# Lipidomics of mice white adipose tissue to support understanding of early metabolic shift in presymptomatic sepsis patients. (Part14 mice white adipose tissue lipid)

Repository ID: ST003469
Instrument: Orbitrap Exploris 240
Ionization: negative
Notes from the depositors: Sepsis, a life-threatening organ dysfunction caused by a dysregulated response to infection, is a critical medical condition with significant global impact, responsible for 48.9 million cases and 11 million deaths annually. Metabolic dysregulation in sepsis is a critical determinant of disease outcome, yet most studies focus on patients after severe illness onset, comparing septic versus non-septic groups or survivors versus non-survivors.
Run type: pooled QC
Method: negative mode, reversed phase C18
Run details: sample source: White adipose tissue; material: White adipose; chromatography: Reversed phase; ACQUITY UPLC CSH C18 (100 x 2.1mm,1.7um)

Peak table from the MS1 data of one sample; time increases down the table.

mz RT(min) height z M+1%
221.889 3.03 4.5e5 - -
221.842 3.03 3.6e5 - -
416.074 3.04 3.7e6 1 18
206.973 3.04 2.2e6 1 6
426.103 3.04 1.9e6 1 20
420.068 3.04 1.1e6 1 17
355.158 3.04 1.0e6 1 30
594.395 3.04 8.6e5 1 44
374.132 3.04 7.4e5 1 21
219.892 3.04 6.9e5 - -
440.155 3.04 6.3e5 1 26
255.233 3.04 5.5e5 1 18
446.161 3.04 5.4e5 - -
417.207 3.04 5.3e5 - -
436.132 3.04 4.9e5 - -
215.868 3.04 4.3e5 - -
239.949 3.04 4.1e5 - -
231.918 3.04 4.0e5 - -
229.921 3.04 3.9e5 - -
610.390 3.04 3.4e5 - -
431.032 3.05 1.2e6 1 37
867.120 3.05 4.3e5 1 75
282.995 3.05 3.7e5 - -
449.043 3.05 3.6e5 - -
523.061 3.07 6.5e5 1 48
659.026 3.07 5.9e5 1 64
744.047 3.10 3.2e6 1 59
728.120 3.10 9.6e5 - -
571.111 3.10 6.8e5 1 47
709.096 3.10 5.6e5 - -
1274.223 3.10 4.5e5 - -
729.995 3.10 4.2e5 1 64
670.028 3.10 4.1e5 - -
711.071 3.10 3.5e5 1 53
520.139 3.11 2.1e6 - -
518.142 3.11 1.8e6 - -
522.136 3.11 5.8e5 - -
781.094 3.11 4.3e5 1 76
701.073 3.12 8.0e5 1 54
225.008 3.12 4.5e5 - -
975.447 3.12 4.1e5 1 68
729.113 3.12 3.9e5 - -
565.018 3.12 3.8e5 - -
474.273 3.13 6.5e5 - -
570.211 3.13 5.7e5 1 29
809.576 3.13 5.3e5 - -
632.181 3.13 4.8e5 - -
700.168 3.13 4.3e5 - -
242.943 3.14 8.0e5 - -
440.888 3.14 4.6e5 - -
523.252 3.14 4.4e5 - -
942.050 3.14 3.4e5 - -
393.277 3.15 3.1e6 1 22
502.223 3.15 1.8e6 1 24
791.582 3.15 1.8e6 1 38
265.148 3.15 1.0e6 - -
291.200 3.15 7.6e5 1 20
457.226 3.15 7.2e5 1 28
309.174 3.15 6.4e5 - -
843.489 3.15 6.0e5 1 31
772.453 3.15 5.9e5 - -
639.557 3.15 5.1e5 - -
403.306 3.15 5.0e5 - -
841.489 3.15 5.0e5 1 57
790.586 3.15 4.4e5 - -
1081.905 3.15 4.2e5 1 38
445.275 3.15 4.1e5 - -
378.918 3.15 3.5e5 - -
943.048 3.15 3.3e5 - -
339.200 3.16 2.8e6 1 22
281.249 3.16 2.6e6 1 22
473.270 3.16 2.5e6 - -
421.226 3.16 2.1e6 1 25
297.153 3.16 1.9e6 1 17
821.115 3.16 1.3e6 1 72
277.184 3.16 9.2e5 1 22
625.166 3.16 8.5e5 1 61
803.105 3.16 7.0e5 1 80
293.179 3.16 6.7e5 - -
1470.181 3.16 6.7e5 1 56
235.926 3.16 6.5e5 - -
472.176 3.16 5.5e5 1 34
709.520 3.16 4.0e5 1 55
310.931 3.16 3.8e5 - -
305.216 3.16 3.8e5 - -
609.151 3.16 3.7e5 - -
738.473 3.16 3.5e5 - -
808.572 3.17 1.1e6 - -
300.026 3.17 7.1e5 - -
249.978 3.17 6.3e5 - -
582.049 3.17 4.7e5 - -
653.089 3.17 4.2e5 1 53
320.886 3.17 3.5e5 - -
371.066 3.18 2.9e6 1 29
299.026 3.18 2.7e6 - -
492.194 3.18 1.3e6 1 27
777.071 3.18 8.8e5 - -
447.063 3.18 8.6e5 1 44
581.047 3.18 7.6e5 - -
778.071 3.18 7.3e5 1 68
417.071 3.18 5.4e5 - -
859.458 3.18 3.4e5 - -
518.142 3.19 1.6e6 - -
442.090 3.19 1.4e6 1 19
519.104 3.19 1.3e6 1 38
669.120 3.19 1.2e6 - -
357.013 3.19 7.2e5 1 27
881.083 3.19 6.8e5 1 85
707.076 3.19 6.7e5 1 56
381.173 3.19 5.7e5 - -
452.119 3.19 5.5e5 - -
486.159 3.19 4.1e5 - -
734.098 3.19 4.1e5 - -
816.022 3.19 4.0e5 1 77
301.023 3.19 3.7e5 - -
520.139 3.20 1.4e6 - -
785.092 3.20 1.1e6 1 71
631.078 3.20 9.1e5 - -
633.075 3.20 5.8e5 - -
522.136 3.20 5.8e5 - -
579.070 3.20 3.9e5 1 55
565.109 3.20 3.3e5 - -
755.077 3.21 6.9e5 1 71
745.047 3.21 6.8e5 - -
665.136 3.22 2.2e6 - -
684.058 3.22 7.9e5 - -
670.119 3.22 6.7e5 - -
746.025 3.24 1.4e6 1 44
449.044 3.24 8.8e5 - -
593.122 3.25 3.7e6 - -
735.995 3.25 3.4e6 1 51
1200.191 3.25 1.7e6 1 93
589.070 3.25 1.7e6 1 48
739.991 3.25 1.4e6 - -
1276.185 3.25 1.3e6 - -
1278.184 3.25 1.2e6 - -
227.493 3.25 7.0e5 - -
637.130 3.25 4.6e5 - -
539.094 3.25 4.4e5 - -
594.123 3.26 2.7e6 - -
203.074 3.26 1.1e6 - -
668.033 3.26 1.0e6 1 41
493.089 3.26 1.0e6 - -
419.051 3.26 6.7e5 - -
639.127 3.26 5.1e5 - -
491.090 3.27 3.2e6 - -
1124.188 3.27 2.7e6 1 96
507.121 3.27 2.2e6 1 53
492.090 3.27 1.9e6 - -
598.130 3.27 1.7e6 1 46
201.071 3.27 7.8e5 - -
513.071 3.27 6.2e5 - -
730.038 3.27 4.9e5 - -
848.057 3.28 1.1e6 - -
850.056 3.28 8.1e5 1 65
608.137 3.28 6.7e5 - -
609.134 3.28 5.7e5 - -
722.008 3.28 4.8e5 - -
595.101 3.29 3.2e6 1 61
663.995 3.29 2.0e6 1 42
607.137 3.29 9.6e5 - -
1198.206 3.29 8.1e5 1 71
829.133 3.29 5.1e5 - -
655.068 3.30 1.5e6 1 57
649.130 3.30 1.1e6 - -
299.044 3.30 3.9e5 - -
600.128 3.30 3.8e5 - -
880.010 3.30 3.7e5 1 77
871.980 3.30 3.6e5 - -
781.094 3.30 3.5e5 - -
745.117 3.31 2.9e6 1 76
736.016 3.31 1.9e6 1 54
734.018 3.31 1.7e6 1 61
754.076 3.31 1.2e6 - -
645.132 3.31 7.0e5 1 64
625.167 3.31 4.4e5 - -
744.047 3.32 2.3e6 1 72
669.120 3.32 5.2e5 - -
881.085 3.32 3.4e5 - -
803.105 3.33 2.5e6 - -
804.105 3.33 2.2e6 1 71
935.108 3.33 1.5e6 1 84
958.007 3.33 1.0e6 1 49
956.009 3.33 8.5e5 1 91
859.090 3.33 7.5e5 1 60
857.092 3.33 7.1e5 - -
777.071 3.33 6.8e5 - -
858.091 3.33 6.5e5 - -
938.091 3.33 6.3e5 - -
946.982 3.33 5.7e5 - -
939.083 3.33 5.1e5 1 60
884.113 3.33 5.1e5 1 61
945.981 3.33 5.0e5 - -
966.038 3.33 4.9e5 1 95
779.070 3.33 4.0e5 - -
711.071 3.34 6.4e5 1 55
947.979 3.34 6.1e5 1 84
523.061 3.34 5.7e5 - -
757.075 3.34 5.0e5 - -
867.121 3.34 4.8e5 1 84
805.992 3.36 2.7e6 1 59
707.076 3.36 2.5e6 1 64
795.964 3.36 2.5e6 1 60
787.069 3.36 1.9e6 - -
788.067 3.36 1.7e6 - -
789.063 3.36 1.4e6 1 41
734.096 3.36 1.1e6 1 62
816.021 3.36 9.8e5 1 51
1396.117 3.36 8.5e5 1 134
1325.196 3.36 7.0e5 1 120
833.074 3.36 6.9e5 1 63
1434.094 3.36 5.5e5 1 97
843.968 3.36 5.3e5 1 50
833.938 3.36 4.8e5 1 72
841.969 3.36 4.6e5 1 66
697.108 3.36 3.7e5 1 55
831.940 3.36 3.5e5 1 57
1307.183 3.36 3.4e5 1 120
206.973 3.37 1.2e6 - -
1372.135 3.37 3.5e5 1 82
1336.152 3.38 5.8e5 1 121
1266.228 3.38 3.9e5 1 94
805.175 3.40 5.1e5 1 79
1315.159 3.40 4.0e5 - -
1313.168 3.40 3.7e5 - -
235.926 3.40 3.5e5 - -
773.971 3.40 3.4e5 - -
621.111 3.41 2.3e6 1 44
640.036 3.41 1.5e6 1 39
630.007 3.41 9.9e5 1 44
662.997 3.41 5.0e5 - -
650.065 3.42 5.9e5 1 45
755.076 3.43 7.8e5 - -
645.130 3.43 5.9e5 1 50
670.117 3.43 5.5e5 - -
297.047 3.44 2.9e6 - -
495.049 3.44 6.4e5 - -
298.047 3.44 4.8e5 - -
299.044 3.44 4.5e5 - -
1116.212 3.45 3.6e6 1 107
1115.211 3.45 3.2e6 - -
1205.261 3.45 2.6e6 - -
449.043 3.45 1.9e6 1 43
807.153 3.45 1.6e6 1 58
643.105 3.45 1.2e6 1 31
761.149 3.45 1.2e6 1 45
1027.163 3.45 1.1e6 - -
759.004 3.45 7.8e5 1 69
702.027 3.45 6.6e5 - -
1231.260 3.45 6.4e5 1 98
683.134 3.45 6.0e5 - -
662.134 3.45 6.0e5 - -
703.025 3.45 5.1e5 1 49
796.009 3.45 4.9e5 1 79
579.041 3.45 4.8e5 - -
1314.162 3.45 4.8e5 - -
1312.167 3.45 4.5e5 - -
1097.201 3.45 4.1e5 - -
796.087 3.45 3.8e5 - -
492.090 3.45 3.7e5 - -
814.013 3.45 3.5e5 - -
203.087 3.46 2.9e6 - -
595.099 3.46 2.2e6 1 57
1274.196 3.46 1.2e6 1 95
539.093 3.46 9.5e5 1 50
203.074 3.46 7.6e5 - -
651.040 3.46 7.0e5 - -
701.028 3.46 6.9e5 - -
1026.163 3.46 6.6e5 - -
789.144 3.46 6.4e5 - -
491.090 3.46 6.3e5 - -
1025.162 3.46 6.2e5 - -
560.372 3.46 6.0e5 - -
1247.230 3.46 6.0e5 1 116
227.493 3.46 5.9e5 - -
201.071 3.46 5.8e5 - -
605.043 3.46 5.6e5 - -
1188.251 3.46 5.6e5 - -
701.103 3.46 4.7e5 - -
655.068 3.46 4.5e5 - -
824.043 3.46 4.2e5 - -
763.076 3.46 4.1e5 - -
795.089 3.46 3.8e5 - -
699.106 3.46 3.7e5 - -
739.992 3.48 3.5e6 1 52
642.105 3.48 1.3e6 - -
696.150 3.48 5.4e5 1 70
769.032 3.48 5.1e5 - -
772.112 3.48 5.0e5 - -
694.054 3.48 3.9e5 - -
744.034 3.49 6.7e5 - -
771.113 3.49 3.9e5 - -
626.271 3.50 4.9e5 - -
1284.240 3.51 1.5e6 1 103
1336.152 3.51 1.4e6 1 110
579.070 3.51 6.8e5 - -
580.070 3.51 5.0e5 - -
669.120 3.51 4.9e5 - -
805.175 3.51 4.5e5 1 71
1283.241 3.52 1.1e6 - -
804.013 3.52 3.7e5 1 64
797.961 3.53 2.8e6 1 60
795.964 3.53 2.5e6 1 66
731.065 3.53 2.5e6 1 67
770.016 3.53 2.1e6 1 71
1343.207 3.53 1.9e6 1 105
734.097 3.53 1.6e6 1 65
1396.117 3.53 1.6e6 1 108
805.992 3.53 6.5e5 1 65
759.074 3.53 5.6e5 1 71
599.059 3.53 4.4e5 1 37
739.087 3.53 4.0e5 1 49
910.004 3.55 8.7e5 1 79
891.079 3.55 4.9e5 1 75
857.092 3.55 4.1e5 - -
249.978 3.55 3.6e5 - -
489.111 3.56 2.0e6 1 41
821.115 3.56 1.1e6 1 78
920.032 3.56 6.1e5 1 85
859.089 3.56 4.9e5 1 63
824.114 3.56 3.9e5 1 42
858.090 3.56 3.8e5 - -
704.029 3.56 3.6e5 1 62
700.002 3.57 3.3e6 1 52
689.974 3.57 2.4e6 1 55
710.031 3.57 1.4e6 1 53
714.055 3.57 1.0e6 1 56
803.105 3.57 6.2e5 1 66
724.083 3.57 4.9e5 - -
695.129 3.57 4.8e5 1 61
679.945 3.57 4.4e5 1 44
725.085 3.57 4.4e5 1 56
744.047 3.58 1.7e6 1 65
734.019 3.58 1.1e6 1 60
754.076 3.58 9.0e5 1 57
693.969 3.58 7.7e5 1 49
935.107 3.58 6.2e5 1 72
653.081 3.58 4.9e5 - -
727.125 3.59 7.8e5 - -
773.106 3.59 7.1e5 1 53
782.002 3.59 6.0e5 1 65
729.087 3.59 4.9e5 - -
792.031 3.59 4.9e5 1 47
773.970 3.59 3.8e5 1 51
819.136 3.59 3.7e5 1 84
956.022 3.59 3.3e5 1 61
206.973 3.61 1.7e6 1 6
621.111 3.62 2.8e6 1 47
650.065 3.62 9.2e5 1 48
654.086 3.62 3.8e5 - -
640.036 3.63 2.3e6 1 52
630.007 3.63 1.7e6 1 45
634.002 3.63 5.6e5 1 32
804.013 3.65 1.1e6 1 68
793.985 3.65 5.5e5 1 63
205.840 3.65 3.6e5 - -
746.045 3.66 6.6e5 - -
221.842 3.66 3.7e5 - -
207.837 3.66 3.7e5 - -
219.845 3.67 4.8e5 - -
210.950 3.67 3.6e5 - -
832.091 3.70 4.2e5 - -
521.081 3.71 3.7e6 1 54
579.070 3.71 1.6e6 - -
657.137 3.71 6.3e5 - -
863.071 3.71 5.4e5 - -
613.131 3.71 4.7e5 - -
831.044 3.71 3.6e5 - -
844.014 3.72 7.5e5 1 83
848.009 3.72 6.9e5 1 73
612.133 3.72 6.6e5 - -
802.140 3.74 3.3e6 1 45
731.066 3.74 3.3e6 1 67
754.177 3.74 2.3e6 - -
709.169 3.74 2.2e6 1 66
317.072 3.74 1.7e6 - -
746.166 3.74 1.4e6 1 57
821.116 3.74 1.3e6 1 80
814.031 3.74 1.1e6 - -
505.051 3.74 9.1e5 1 48
823.062 3.74 8.6e5 - -
849.122 3.74 7.4e5 - -
864.072 3.74 7.1e5 - -
773.069 3.74 6.7e5 - -
717.106 3.74 5.7e5 - -
867.128 3.74 5.5e5 - -
339.200 3.74 5.3e5 - -
413.093 3.74 4.2e5 - -
507.121 3.75 3.3e6 1 32
299.043 3.75 3.1e6 1 16
433.102 3.75 1.6e6 - -
203.074 3.75 1.6e6 - -
431.104 3.75 1.3e6 1 42
391.091 3.75 1.2e6 - -
783.096 3.75 1.2e6 1 72
763.157 3.75 9.9e5 1 63
868.049 3.75 9.2e5 - -
870.047 3.75 9.1e5 - -
749.164 3.75 6.8e5 - -
773.185 3.75 6.3e5 - -
